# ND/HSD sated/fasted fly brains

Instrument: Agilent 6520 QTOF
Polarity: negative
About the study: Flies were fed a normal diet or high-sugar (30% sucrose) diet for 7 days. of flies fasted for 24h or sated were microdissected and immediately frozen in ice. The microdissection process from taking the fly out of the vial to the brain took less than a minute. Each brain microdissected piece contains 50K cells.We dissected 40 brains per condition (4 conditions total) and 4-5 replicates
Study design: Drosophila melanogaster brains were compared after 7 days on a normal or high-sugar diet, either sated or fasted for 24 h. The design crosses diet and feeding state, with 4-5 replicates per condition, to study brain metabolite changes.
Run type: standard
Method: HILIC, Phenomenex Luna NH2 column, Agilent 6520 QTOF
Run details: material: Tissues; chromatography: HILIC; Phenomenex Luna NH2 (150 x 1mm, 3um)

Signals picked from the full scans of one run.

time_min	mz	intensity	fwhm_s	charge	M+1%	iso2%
34.80	398.859	1.5e3	9	-	-	-
34.83	314.907	7.1e2	15	-	-	-
34.83	259.919	6.9e2	25	-	-	-
34.83	430.830	6.0e2	10	-	-	-
34.85	214.914	7.3e2	15	-	-	-
34.85	536.803	6.4e2	14	-	-	-
34.90	257.923	1.2e3	55	-	-	-
34.93	196.908	6.1e2	10	-	-	-
34.95	285.048	8.2e2	24	-	-	-
34.97	209.068	7.2e2	7	-	-	-
34.97	314.898	6.6e2	23	-	-	-
34.98	171.136	9.9e2	10	-	-	-
34.98	500.835	8.5e2	57	-	-	-
34.98	1030.019	8.4e2	13	-	-	-
34.98	196.904	8.4e2	18	-	-	-
35.00	233.042	7.4e2	13	-	-	-
35.03	134.974	6.8e2	20	-	-	-
35.03	536.810	6.6e2	15	-	-	-
35.05	247.047	1.1e3	16	-	-	-
35.07	156.947	1.5e3	34	-	-	-
35.07	458.830	7.9e2	84	-	-	-
35.07	199.170	7.4e2	104	-	-	-
35.08	807.991	6.2e2	31	-	-	-
35.08	227.201	6.1e2	27	-	-	-
35.10	274.883	9.9e2	11	-	-	-
35.10	293.889	7.8e2	41	-	-	-
35.10	294.889	7.4e2	38	-	-	-
35.12	456.828	1.8e3	13	1	47	-
35.12	473.844	1.3e3	37	-	-	-
35.12	312.906	1.3e3	41	-	-	-
35.13	192.903	1.3e3	38	-	-	-
35.13	285.047	1.3e3	8	-	-	-
35.13	120.038	9.5e2	68	-	-	-
35.15	194.938	1.7e3	80	-	-	-
35.15	234.922	1.6e3	101	-	-	-
35.15	352.856	1.2e3	48	-	-	-
35.15	435.083	1.2e3	8	-	-	-
35.15	212.914	6.9e2	30	-	-	-
35.15	121.031	6.8e2	8	-	-	-
35.17	194.940	1.5e3	8	-	-	-
35.17	59.015	8.7e2	25	-	-	-
35.17	152.931	7.3e2	8	-	-	-
35.17	174.060	7.2e2	6	-	-	-
35.18	214.912	9.9e2	25	-	-	-
35.18	129.092	6.0e2	25	-	-	-
35.20	205.158	6.6e2	22	-	-	-
35.25	706.996	6.7e2	67	-	-	-
35.28	455.834	6.7e2	25	-	-	-
35.32	536.811	6.5e2	11	-	-	-
35.33	380.904	6.7e2	25	-	-	-
35.35	152.930	7.2e2	6	-	-	-
35.37	370.870	9.2e2	24	-	-	-
35.42	294.891	7.3e2	29	-	-	-
35.43	412.821	9.4e2	8	-	-	-
35.45	260.919	6.8e2	15	-	-	-
35.45	380.909	6.6e2	7	-	-	-
35.47	247.050	1.1e3	17	-	-	-
35.47	94.982	6.5e2	34	-	-	-
35.48	473.842	1.0e3	11	-	-	-
35.48	205.157	6.6e2	9	-	-	-
35.48	259.925	6.5e2	5	-	-	-
35.50	984.004	8.8e2	8	-	-	-
35.50	152.932	6.4e2	14	-	-	-
35.50	1031.980	6.4e2	57	-	-	-
35.52	235.181	9.7e2	46	-	-	-
35.52	318.887	9.2e2	30	-	-	-
35.55	352.858	1.1e3	16	-	-	-
35.55	536.806	7.2e2	59	-	-	-
35.55	259.920	6.7e2	6	-	-	-
35.55	356.996	6.6e2	12	-	-	-
35.55	272.881	6.3e2	13	-	-	-
35.57	234.919	1.6e3	9	-	-	-
35.57	364.888	8.3e2	19	-	-	-
35.60	435.084	9.8e2	30	-	-	-
35.62	293.892	6.9e2	36	-	-	-
35.62	121.028	6.1e2	7	-	-	-
35.63	412.824	1.1e3	36	-	-	-
35.68	138.940	8.3e2	20	-	-	-
35.68	293.889	6.9e2	17	-	-	-
35.70	500.839	6.2e2	9	-	-	-
35.72	274.881	8.8e2	23	-	-	-
35.73	364.892	6.1e2	12	-	-	-
35.75	212.075	8.2e2	14	-	-	-
35.75	214.914	7.9e2	13	-	-	-
35.75	552.815	6.1e2	21	-	-	-
35.77	194.901	7.4e2	9	-	-	-
35.78	156.945	1.5e3	28	-	-	-
35.78	270.883	1.2e3	8	-	-	-
35.78	518.849	8.5e2	51	-	-	-
35.80	354.856	8.0e2	21	-	-	-
35.80	440.871	7.9e2	16	-	-	-
35.80	294.891	7.2e2	35	-	-	-
35.80	176.983	6.3e2	6	-	-	-
35.82	233.046	1.0e3	12	-	-	-
35.82	285.048	8.2e2	9	-	-	-
35.82	259.921	7.7e2	30	-	-	-
35.83	212.914	7.2e2	11	-	-	-
35.85	209.068	7.3e2	44	-	-	-
35.87	983.996	9.8e2	33	-	-	-
35.87	137.935	6.5e2	50	-	-	-
35.88	253.021	8.9e2	11	-	-	-
35.88	578.814	8.6e2	61	-	-	-
35.90	194.936	1.6e3	12	-	-	-
35.92	380.896	7.5e2	12	-	-	-
35.93	177.040	1.0e3	50	-	-	-
35.93	235.184	8.6e2	16	-	-	-
35.95	352.857	1.2e3	35	-	-	-
35.95	1015.990	8.2e2	13	-	-	-
35.95	293.893	7.8e2	12	-	-	-
35.95	173.078	6.3e2	27	-	-	-
35.97	176.983	6.1e2	6	-	-	-
36.00	457.832	6.8e2	35	-	-	-
36.05	138.940	7.9e2	17	-	-	-
36.07	227.202	6.7e2	15	-	-	-
36.12	358.878	9.4e2	68	-	-	-
36.12	330.916	6.7e2	16	-	-	-
36.15	212.073	6.0e2	17	-	-	-
36.17	380.902	6.3e2	50	-	-	-
36.22	212.917	6.5e2	6	-	-	-
36.23	150.936	1.0e3	72	-	-	-
36.25	234.924	1.3e3	10	-	-	-
36.27	138.939	8.9e2	11	-	-	-
36.27	205.159	6.6e2	28	-	-	-
36.30	114.925	7.7e2	9	-	-	-
36.32	318.887	9.1e2	44	-	-	-
36.33	156.946	1.6e3	26	-	-	-
36.33	234.921	1.3e3	6	-	-	-
36.33	455.832	7.4e2	9	-	-	-
36.37	285.046	1.3e3	56	-	-	-
36.37	214.913	9.8e2	33	-	-	-
36.37	261.058	6.4e2	28	-	-	-
36.38	314.899	6.0e2	12	-	-	-
36.40	352.859	9.7e2	5	-	-	-
36.40	254.905	8.4e2	48	-	-	-
36.42	412.826	1.2e3	25	-	-	-
36.42	294.888	6.3e2	5	-	-	-
36.45	356.991	9.1e2	8	-	-	-
36.45	173.076	7.1e2	24	-	-	-
36.45	458.827	6.4e2	13	-	-	-
36.47	120.038	1.4e3	42	-	-	-
36.47	209.067	8.3e2	49	-	-	-
36.52	134.972	9.7e2	24	-	-	-
36.52	417.072	7.3e2	17	-	-	-
36.55	152.930	7.6e2	11	-	-	-
36.58	364.888	1.1e3	15	-	-	-
36.58	274.880	1.1e3	40	-	-	-
36.58	518.848	7.7e2	35	-	-	-
36.60	997.023	1.1e3	10	-	-	-
36.60	287.909	8.6e2	12	-	-	-
36.60	807.992	6.5e2	8	-	-	-
36.62	209.933	9.9e2	22	-	-	-
36.62	380.903	7.9e2	7	-	-	-
36.63	272.879	6.6e2	13	-	-	-
36.67	457.830	7.0e2	25	-	-	-
36.67	134.971	6.1e2	8	-	-	-
36.68	212.916	8.7e2	7	-	-	-
36.68	227.199	7.9e2	14	-	-	-
36.72	727.996	6.3e2	50	-	-	-
36.73	283.264	1.4e3	107	-	-	-
36.75	253.019	7.7e2	16	-	-	-
36.77	318.889	9.3e2	14	-	-	-
36.80	435.082	1.0e3	7	-	-	-
36.80	212.911	9.3e2	7	-	-	-
36.83	458.833	6.7e2	16	-	-	-
36.85	208.071	1.5e3	7	-	-	-
36.85	330.913	6.2e2	19	-	-	-
36.87	209.069	7.6e2	14	-	-	-
36.87	380.905	6.2e2	14	-	-	-
